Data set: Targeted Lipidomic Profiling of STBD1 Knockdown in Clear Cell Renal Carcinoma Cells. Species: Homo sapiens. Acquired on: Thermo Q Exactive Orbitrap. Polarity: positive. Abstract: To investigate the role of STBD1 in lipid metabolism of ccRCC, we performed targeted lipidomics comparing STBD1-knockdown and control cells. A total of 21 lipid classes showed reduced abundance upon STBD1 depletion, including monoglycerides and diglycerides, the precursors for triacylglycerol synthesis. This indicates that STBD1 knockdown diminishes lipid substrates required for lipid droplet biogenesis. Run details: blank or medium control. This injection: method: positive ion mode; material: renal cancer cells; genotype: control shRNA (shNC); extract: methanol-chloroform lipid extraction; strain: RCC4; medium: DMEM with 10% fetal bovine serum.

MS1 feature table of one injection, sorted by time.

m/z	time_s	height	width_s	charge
540.536	762	2.2e4	83	-
708.514	762	2.2e4	13	-
404.839	762	2.1e4	13	-
388.254	762	2.1e4	21	-
512.504	762	2.1e4	18	-
290.211	762	1.8e4	70	-
422.882	762	1.8e4	54	-
235.169	762	1.7e4	90	-
611.186	762	1.7e4	82	-
442.401	762	1.7e4	18	-
236.164	762	1.7e4	39	-
288.922	764	2.4e5	223	-
874.654	764	1.8e5	13	1
677.486	764	1.3e5	8	1
760.622	764	1.3e5	10	1
802.669	764	1.2e5	23	1
892.411	764	9.0e4	8	1
614.572	764	7.2e4	6	-
841.716	764	5.6e4	10	1
424.897	764	5.4e4	53	-
782.603	764	4.6e4	10	1
750.407	764	4.2e4	8	-
918.619	764	3.9e4	11	1
265.180	764	3.8e4	93	-
817.472	764	3.7e4	6	-
629.549	764	2.9e4	15	-
271.190	764	2.8e4	14	-
346.881	764	2.8e4	13	-
380.337	764	2.8e4	8	-
680.723	764	2.5e4	120	-
804.586	764	2.4e4	8	-
208.133	764	2.4e4	57	-
482.856	764	2.3e4	13	-
687.444	764	2.1e4	64	-
689.645	764	2.1e4	13	-
556.861	764	2.1e4	51	-
342.309	764	2.0e4	72	-
940.600	764	1.9e4	18	-
213.148	764	1.9e4	26	-
206.894	764	1.8e4	28	-
